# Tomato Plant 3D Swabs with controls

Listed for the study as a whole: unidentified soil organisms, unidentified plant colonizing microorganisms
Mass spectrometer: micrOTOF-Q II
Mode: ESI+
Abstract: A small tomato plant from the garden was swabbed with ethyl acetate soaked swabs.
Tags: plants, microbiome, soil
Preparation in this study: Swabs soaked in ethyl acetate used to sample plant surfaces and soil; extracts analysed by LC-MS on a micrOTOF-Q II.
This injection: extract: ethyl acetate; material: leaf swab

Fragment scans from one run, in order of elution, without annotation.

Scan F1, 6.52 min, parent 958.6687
956.809 43
901.761 56
899.798 49
898.790 100
838.764 43
726.617 39
614.476 54
406.261 38
388.247 41
367.202 49
349.190 81
314.233 46
303.176 70
285.162 52

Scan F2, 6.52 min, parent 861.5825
859.773 46
803.706 58
802.687 36
801.691 100
689.537 45
391.346 48
351.162 51
335.285 38
333.153 67
311.166 51
305.159 49
293.224 48
293.154 100
247.141 40

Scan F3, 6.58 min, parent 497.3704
495.503 25
494.468 11
396.286 15
331.236 17
330.236 16
329.228 100
263.243 11
245.843 15
226.998 15
158.991 29

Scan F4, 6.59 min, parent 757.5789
648.565 33
647.549 59
646.559 29
645.546 88
644.533 28
535.404 28
517.490 30
516.474 54
515.468 100
432.319 40
431.322 97
376.308 33
320.183 50
319.178 42

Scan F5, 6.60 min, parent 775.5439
719.588 18
717.644 36
665.531 31
664.525 66
663.518 100
607.443 17
605.492 16
589.427 18
552.373 15
551.377 39
495.305 19
477.295 15
285.148 25
267.131 34

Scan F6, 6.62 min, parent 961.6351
959.827 100
958.822 75
902.770 27
901.751 36
899.795 29
898.789 60
838.760 29
367.201 30
349.190 80
331.173 35
321.189 29
303.174 79
285.162 28
257.163 30

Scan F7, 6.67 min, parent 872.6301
872.621 100
870.599 22
815.565 41
813.606 20
812.602 38
760.493 17
703.442 17
700.477 27
643.409 20
588.349 27
323.114 47
305.104 29
287.092 17
259.099 24

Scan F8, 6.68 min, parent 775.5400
775.533 100
773.591 7
717.535 4
665.426 7
664.418 13
663.407 29
589.333 4
552.289 6
551.275 6
491.262 5
285.101 5
267.089 10
265.072 11
249.075 6

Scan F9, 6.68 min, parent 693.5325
693.524 100
691.796 1
691.506 1
690.494 2
651.479 3
413.271 2
412.268 3
411.270 18
370.229 1
369.221 3
354.226 2
353.229 4
226.951 1
150.122 1

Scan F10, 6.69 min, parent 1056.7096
1056.700 100
998.690 13
997.694 30
996.679 37
936.653 15
764.505 24
445.203 11
444.200 54
398.196 26
380.186 17
370.198 25
352.196 25
334.181 20
331.118 11

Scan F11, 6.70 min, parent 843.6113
843.601 100
785.588 15
784.579 54
783.582 100
775.520 16
761.607 16
671.458 19
650.468 14
559.336 15
491.339 14
324.166 17
323.165 27
305.157 14
277.157 23

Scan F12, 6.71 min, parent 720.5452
720.539 100
610.418 13
609.418 27
608.414 83
548.394 15
497.291 16
496.289 62
454.275 13
452.301 11
436.266 27
390.269 11
324.146 54
278.140 35
260.128 13

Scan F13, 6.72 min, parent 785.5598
785.549 100
783.879 3
783.534 1
782.904 1
782.564 1
781.674 1
777.947 1
688.676 1
674.462 1
557.839 1
376.184 1
279.080 1
214.152 1
209.153 1

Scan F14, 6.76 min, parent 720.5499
720.544 84
609.417 28
608.417 100
548.396 19
497.293 15
496.292 44
452.297 13
436.270 21
390.262 12
324.149 38
280.157 15
278.143 30
262.147 20
260.128 28

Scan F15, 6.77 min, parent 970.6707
970.659 100
911.646 25
910.639 46
850.617 13
798.510 12
738.491 27
626.364 22
418.189 37
400.176 15
372.180 18
354.170 20
336.164 11
326.178 23
308.167 17

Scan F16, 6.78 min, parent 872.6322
872.623 100
870.608 20
815.567 29
813.602 14
812.603 29
701.484 13
700.476 34
588.353 16
531.294 13
362.161 12
323.115 34
305.107 17
277.109 13
259.098 20

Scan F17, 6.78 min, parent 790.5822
788.590 27
787.588 53
786.579 44
729.525 37
678.435 50
677.427 100
674.461 26
617.403 30
565.296 49
548.391 21
505.283 35
393.152 21
279.089 42
235.099 27

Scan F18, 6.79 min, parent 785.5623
785.556 100
783.567 3
783.201 3
782.161 2
729.524 5
677.425 4
675.466 3
674.474 3
672.442 5
617.403 3
353.170 3
297.098 3
280.085 2
279.088 9

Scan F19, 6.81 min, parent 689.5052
689.498 100
687.546 2
666.787 2
633.430 3
580.382 2
579.381 5
578.373 16
577.371 42
521.300 2
467.256 2
466.250 5
465.248 12
421.253 2
353.124 3

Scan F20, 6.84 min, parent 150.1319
150.130 100
136.109 6
135.106 46
134.098 8
120.082 2

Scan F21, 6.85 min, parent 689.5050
689.500 100
635.462 3
580.390 17
579.389 53
578.377 12
577.373 38
505.299 3
468.271 2
467.259 16
466.247 3
465.251 12
449.252 3
403.244 3
353.120 5

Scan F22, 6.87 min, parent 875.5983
875.593 100
873.626 34
872.625 56
816.573 27
815.571 49
703.439 25
700.479 27
324.119 27
323.115 96
305.106 66
287.093 45
277.109 32
259.099 72
245.086 33

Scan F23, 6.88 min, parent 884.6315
884.625 100
825.607 19
824.600 35
772.501 13
713.480 15
712.478 39
601.352 9
600.353 28
488.228 12
374.163 23
328.160 14
300.163 9
282.152 9
150.130 8

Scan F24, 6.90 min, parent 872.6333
872.626 59
870.611 27
815.567 47
812.600 20
703.433 34
700.482 21
643.417 18
379.175 23
323.114 100
305.105 79
287.096 57
277.108 28
259.101 79
245.080 33

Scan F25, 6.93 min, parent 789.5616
787.585 29
786.582 47
730.526 57
729.525 100
677.420 40
674.458 17
618.405 33
617.399 83
506.279 17
505.276 47
297.097 38
279.088 100
261.079 16
207.105 15

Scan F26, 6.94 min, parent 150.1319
150.129 100
136.108 5
135.104 44
134.096 9
120.081 3

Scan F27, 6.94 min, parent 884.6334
825.600 44
824.593 100
772.489 37
713.474 47
712.471 98
601.349 26
600.343 76
488.221 29
374.160 53
328.153 32
310.144 14
300.162 15
284.161 14
282.149 20

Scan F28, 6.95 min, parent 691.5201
689.489 100
635.442 3
581.388 6
580.382 15
579.379 48
578.370 16
577.365 47
468.257 3
467.252 10
466.244 5
465.240 24
447.239 3
403.239 4
353.118 5

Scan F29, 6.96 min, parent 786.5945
784.568 24
730.525 24
729.524 91
677.421 41
674.456 26
617.400 62
562.331 12
505.275 45
297.096 38
279.087 100
261.078 23
251.091 15
233.082 16
207.102 15

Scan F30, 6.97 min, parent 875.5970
875.590 75
873.617 40
872.624 39
816.567 34
815.560 59
323.111 100
306.104 25
305.102 77
287.092 89
277.105 29
260.105 30
259.098 60
245.086 29
221.081 27

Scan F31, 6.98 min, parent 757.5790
757.570 100
755.559 22
754.584 17
692.513 38
691.520 30
689.488 39
647.454 15
645.452 18
577.367 23
515.372 16
432.232 20
431.250 12
376.235 16
358.234 11

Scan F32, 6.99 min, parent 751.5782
751.568 100
712.371 4
711.376 5
709.515 6
709.375 10
693.353 5
653.336 3
470.319 8
469.312 23
434.041 2
429.273 3
427.258 3
411.268 3
353.228 2

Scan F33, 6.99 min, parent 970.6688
970.659 100
911.664 50
910.635 27
850.607 21
799.536 17
418.182 50
400.170 17
382.163 18
377.170 29
354.170 30
344.187 20
327.169 20
326.184 28
308.168 19

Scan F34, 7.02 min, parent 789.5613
786.580 10
730.527 20
729.524 47
677.423 18
617.399 34
505.275 19
298.100 10
297.098 54
280.092 18
279.087 100
261.077 28
251.095 10
233.083 20
205.087 9

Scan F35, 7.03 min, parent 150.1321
150.129 100
136.108 6
135.105 46
134.096 11
120.080 3

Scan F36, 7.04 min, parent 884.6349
825.606 42
824.600 95
773.507 17
772.491 37
713.476 26
712.473 100
601.346 26
600.353 73
488.222 26
374.160 43
328.151 20
300.159 23
282.148 19
256.167 18

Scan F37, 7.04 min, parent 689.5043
687.529 6
686.998 5
580.382 8
579.377 17
578.370 41
577.372 100
522.295 5
521.302 6
467.257 15
466.242 16
465.241 47
421.256 8
409.183 5
353.117 15

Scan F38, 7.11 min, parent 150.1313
150.129 100
136.108 5
135.106 45
134.098 9
120.081 1

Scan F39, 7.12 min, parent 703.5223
703.515 100
647.455 1
593.393 2
592.390 11
591.387 27
481.272 1
480.264 3
479.261 9
461.250 2
367.137 2
349.124 1
322.166 1
304.157 1
286.145 1

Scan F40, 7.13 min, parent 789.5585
789.550 100
730.530 12
729.525 28
677.422 24
618.406 7
617.406 20
505.276 17
361.241 8
297.099 24
280.091 8
279.089 75
261.077 9
251.093 9
233.081 11

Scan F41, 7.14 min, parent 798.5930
688.461 11
687.456 37
686.457 100
576.335 6
575.337 23
574.333 72
556.317 10
518.266 5
500.257 6
463.214 7
462.209 23
444.195 12
388.132 10
150.126 10

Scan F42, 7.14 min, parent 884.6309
884.619 100
825.605 12
824.586 24
773.521 16
772.495 15
712.472 29
600.347 17
488.229 20
392.165 14
374.159 30
346.164 16
328.154 14
300.165 13
282.147 13

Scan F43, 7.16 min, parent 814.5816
814.570 100
812.644 2
811.607 6
810.614 7
704.515 2
703.502 5
683.953 5
657.490 2
391.274 3
150.129 11
136.113 4

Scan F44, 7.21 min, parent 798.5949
688.476 7
687.459 28
686.457 100
630.390 5
576.344 8
575.339 20
574.330 70
557.331 5
556.323 8
518.264 7
500.257 11
463.214 10
462.205 26
444.196 13

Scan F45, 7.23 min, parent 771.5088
705.522 13
704.512 57
703.514 100
601.425 3
600.431 4
593.393 6
592.395 12
591.386 29
535.324 3
488.309 4
480.255 4
479.257 15
461.245 3
433.326 3

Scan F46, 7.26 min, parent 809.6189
809.607 100
768.554 3
767.571 2
537.398 5
529.349 2
528.349 8
527.354 19
485.307 3
469.312 7
411.256 2
261.071 4
233.087 2
226.954 3
150.128 11

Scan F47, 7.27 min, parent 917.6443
915.675 24
914.662 23
858.614 100
857.604 57
806.520 30
805.509 24
747.490 33
746.489 62
745.490 77
634.361 23
633.354 54
521.230 35
333.107 23
150.128 37

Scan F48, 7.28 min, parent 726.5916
708.441 4
703.439 3
688.448 3
687.440 12
686.439 47
685.435 100
495.265 4
213.124 5
212.119 15

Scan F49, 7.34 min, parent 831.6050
831.597 100
721.510 9
720.479 14
719.471 19
701.461 7
685.437 16
607.348 17
589.331 12
495.213 19
391.277 10
225.043 8
165.147 11
164.145 79
150.131 7

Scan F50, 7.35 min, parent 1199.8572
687.443 4
686.441 20
685.438 49
539.396 9
538.399 30
537.397 100

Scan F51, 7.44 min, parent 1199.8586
687.440 3
686.439 17
685.432 39
539.391 6
538.396 28
537.393 100

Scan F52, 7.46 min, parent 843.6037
843.594 100
841.618 2
841.180 1
840.999 1
840.147 1
839.646 1
839.167 1
837.568 1
685.425 1
663.457 1
608.397 1
607.385 1
178.152 1
177.139 1

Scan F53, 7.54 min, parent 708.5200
706.497 9
705.478 18
690.468 9
607.392 25
552.327 23
551.331 58
496.276 28
495.264 100
440.197 15
439.201 45
383.132 19
327.080 10
304.151 12
245.122 9

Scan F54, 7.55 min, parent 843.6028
841.628 100
841.176 27
840.532 11
839.617 10
839.174 10
814.524 13
663.422 13
649.423 16
607.375 22
178.168 13

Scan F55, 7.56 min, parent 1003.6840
1003.673 100
1001.712 30
1000.696 45
944.656 30
943.650 45
828.551 28
771.503 23
395.127 24
377.127 68
359.115 30
349.127 21
331.120 28
313.108 26
285.116 34

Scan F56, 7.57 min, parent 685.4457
683.440 100

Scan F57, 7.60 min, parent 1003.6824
1003.670 81
1001.702 31
1000.704 40
944.647 29
943.645 26
659.375 22
395.134 21
377.121 100
359.115 26
349.127 20
331.119 52
313.110 30
303.124 21
267.103 28

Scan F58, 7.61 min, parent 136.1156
136.113 100
134.099 3
122.088 8
121.088 58
120.079 5

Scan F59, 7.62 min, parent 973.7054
971.710 56
970.728 38
914.676 56
913.670 100
862.579 40
802.546 36
801.548 70
689.425 56
577.298 49
351.105 66
333.099 41
315.089 31
305.102 35
287.088 45

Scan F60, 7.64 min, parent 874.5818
872.613 100
871.639 9
870.640 19
869.662 8
847.549 10
764.525 10
763.530 20
761.524 19
652.408 12
651.399 22
537.263 14
521.271 10
213.127 32
212.120 98

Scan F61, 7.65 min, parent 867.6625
865.823 12
826.595 14
825.588 19
685.438 14
613.506 10
587.389 19
586.397 72
585.392 100
544.354 13
543.353 17
529.342 14
527.362 27

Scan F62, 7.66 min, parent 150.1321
150.129 100
136.108 4
135.104 43
134.097 9
120.081 3

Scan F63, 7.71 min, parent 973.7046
971.734 37
970.717 39
914.673 77
913.671 100
861.553 33
802.541 45
801.546 80
690.419 29
689.418 81
577.294 34
351.109 54
333.095 43
305.108 48
287.088 30

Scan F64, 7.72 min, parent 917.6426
915.675 54
914.666 97
858.607 59
857.606 83
805.496 44
803.540 30
802.534 41
745.477 100
690.414 28
634.365 29
633.352 57
577.285 29
351.108 55
305.094 34

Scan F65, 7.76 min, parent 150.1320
136.134 8
135.131 100
134.123 19
120.104 5

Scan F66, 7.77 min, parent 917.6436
915.852 36
914.843 41
858.776 59
857.772 100
805.655 47
801.693 25
746.629 27
745.623 82
633.476 46
351.175 66
333.164 23
305.162 27
287.148 28
259.148 41

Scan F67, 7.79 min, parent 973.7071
914.857 37
913.841 99
862.731 36
861.733 29
802.708 30
801.700 100
690.570 30
689.557 66
577.407 54
351.175 55
333.159 45
315.145 29
305.154 46
287.151 39

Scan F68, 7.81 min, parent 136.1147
134.120 17
122.116 28
121.112 100
120.103 33

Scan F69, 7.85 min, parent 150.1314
136.158 10
135.157 100
134.149 17
120.127 5

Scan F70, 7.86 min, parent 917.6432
916.026 19
915.018 26
858.943 69
857.939 100
805.815 23
801.852 17
746.774 25
745.768 71
633.603 35
351.242 44
333.224 34
305.220 30
287.204 34
259.198 30

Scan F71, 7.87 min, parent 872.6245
870.953 34
870.006 46
868.963 64
733.861 46
363.059 59
243.253 51
212.203 100

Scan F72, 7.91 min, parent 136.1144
122.140 21
121.136 100
120.128 28

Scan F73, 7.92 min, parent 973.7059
972.092 23
916.052 23
915.028 43
914.022 87
861.904 43
802.844 38
801.864 27
689.685 66
420.367 27
351.240 100
333.223 55
305.220 42
289.217 23
287.203 32

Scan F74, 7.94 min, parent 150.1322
136.160 10
135.156 100
134.147 22
120.127 4

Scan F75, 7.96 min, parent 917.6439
859.948 46
858.935 58
857.936 100
805.814 23
746.771 27
745.766 81
633.603 40
351.241 82
333.224 63
311.227 33
305.220 33
287.204 42
265.206 23
259.194 36

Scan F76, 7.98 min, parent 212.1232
196.174 20
195.168 100
120.107 5
119.104 79

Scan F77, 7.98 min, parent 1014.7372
1013.077 100
958.015 34
956.064 31
955.051 47
953.041 33
842.888 27
840.874 39
782.845 39
670.673 30
349.259 64
331.238 28
321.259 29
303.236 34
285.219 41

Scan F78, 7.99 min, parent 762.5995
651.710 24
650.691 100
607.702 21
606.697 24
494.531 61
492.512 17
418.416 26
382.363 17
336.337 31
306.252 19
262.246 30
260.218 15
227.036 24
150.185 13

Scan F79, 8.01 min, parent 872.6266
870.985 37
870.690 35
869.975 28
868.973 41
866.950 36
799.316 37
212.200 100

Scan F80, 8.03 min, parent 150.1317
136.134 13
135.131 100
134.122 19
120.103 6

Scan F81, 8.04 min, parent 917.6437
914.850 23
859.792 26
858.781 30
857.777 68
745.625 49
391.359 37
351.175 100
333.163 57
311.173 22
305.164 42
293.226 32
287.148 46
269.139 23
259.149 44

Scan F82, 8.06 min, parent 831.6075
775.676 6
721.619 7
720.606 40
719.607 100
685.570 8
664.531 9
663.536 7
608.457 15
607.459 42
589.449 11
496.326 8
495.315 17
477.297 8
421.222 5

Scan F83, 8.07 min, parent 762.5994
651.580 65
650.589 100
606.589 42
604.564 35
539.433 43
538.435 98
494.441 89
492.421 31
382.287 41
316.250 28
306.185 68
290.264 28
288.172 40
216.181 28

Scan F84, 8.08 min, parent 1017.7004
1015.911 56
1014.911 54
958.846 20
957.839 21
954.875 20
782.706 20
406.257 19
367.207 50
349.194 100
331.182 42
313.167 30
303.183 55
285.164 42
257.163 24

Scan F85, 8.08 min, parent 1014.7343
1012.899 41
954.872 45
952.860 30
842.737 29
670.555 28
406.253 28
360.249 28
349.195 100
342.236 29
331.179 46
321.200 34
303.180 30
285.168 33
267.155 34

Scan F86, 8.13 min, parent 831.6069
775.529 10
721.476 14
720.475 53
719.471 100
663.406 9
645.398 9
608.350 13
607.345 68
589.338 14
551.278 9
533.281 8
496.216 15
495.220 20
477.213 12

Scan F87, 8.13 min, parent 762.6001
651.459 39
650.463 100
606.478 21
604.457 15
538.338 44
495.346 18
494.347 19
492.326 16
426.211 19
382.219 20
362.197 22
306.144 21
288.126 24
260.130 16

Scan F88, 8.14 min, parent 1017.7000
1015.722 90
1014.724 86
957.657 45
955.702 29
954.688 36
783.549 31
367.140 39
349.129 100
342.174 32
331.122 54
321.135 44
314.173 39
303.121 75
285.113 61

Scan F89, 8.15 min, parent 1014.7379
1012.698 51
957.668 30
955.697 32
954.699 57
782.560 27
670.418 25
406.182 32
388.175 47
367.142 33
349.128 100
342.169 47
331.118 29
303.126 43
275.128 35

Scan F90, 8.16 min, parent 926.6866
869.667 19
868.663 66
816.550 46
815.544 36
814.543 100
757.540 25
756.542 30
704.436 20
703.417 26
702.415 32
644.414 50
590.289 27
532.283 22
290.178 25

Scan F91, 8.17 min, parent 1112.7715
1053.739 43
1052.733 99
992.709 35
940.604 41
880.586 37
769.458 33
708.436 37
444.201 100
426.200 35
408.168 31
398.199 86
380.180 36
370.200 39
352.188 65
